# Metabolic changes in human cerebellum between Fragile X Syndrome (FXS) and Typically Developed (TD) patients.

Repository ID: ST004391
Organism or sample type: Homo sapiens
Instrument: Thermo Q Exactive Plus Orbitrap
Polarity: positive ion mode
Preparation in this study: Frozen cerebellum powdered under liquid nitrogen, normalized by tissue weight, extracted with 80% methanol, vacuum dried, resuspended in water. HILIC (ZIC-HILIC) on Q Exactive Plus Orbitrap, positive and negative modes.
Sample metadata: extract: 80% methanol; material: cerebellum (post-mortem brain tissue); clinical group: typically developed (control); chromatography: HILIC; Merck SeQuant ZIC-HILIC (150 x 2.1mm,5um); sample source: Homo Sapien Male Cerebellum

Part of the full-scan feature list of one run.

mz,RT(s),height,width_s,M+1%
697.653,136,2.5e4,9,-
432.280,138,3.0e5,9,21
289.248,138,2.7e5,7,-
350.210,138,1.8e5,7,-
305.153,138,1.6e5,7,-
736.927,138,1.1e5,10,99
267.180,138,1.0e5,6,-
358.243,138,6.1e4,7,-
186.149,138,5.0e4,12,-
183.102,138,4.5e4,10,-
300.290,138,4.5e4,13,-
136.112,138,3.5e4,16,-
114.066,138,3.1e4,10,-
127.123,138,3.0e4,18,-
105.111,138,3.0e4,7,-
154.134,138,3.0e4,10,-
137.107,138,2.7e4,15,-
97.085,138,2.6e4,20,-
122.086,138,2.4e4,10,-
343.295,139,3.4e5,9,22
419.286,139,1.8e5,6,-
193.144,139,8.5e4,7,-
374.228,139,8.0e4,6,-
314.217,139,7.1e4,6,-
330.239,139,5.1e4,7,-
198.185,139,4.9e4,9,-
522.597,139,3.8e4,9,-
203.139,139,3.7e4,6,-
223.154,141,1.7e5,7,-
307.202,141,1.5e5,6,30
407.232,141,1.2e5,6,-
376.223,141,5.6e4,9,-
773.944,141,5.4e4,9,76
167.107,141,4.5e4,39,-
432.295,141,3.8e4,7,-
189.123,141,3.5e4,16,-
156.158,141,3.0e4,10,-
342.238,142,2.1e5,7,-
327.201,142,1.7e5,6,-
271.165,142,1.1e5,7,-
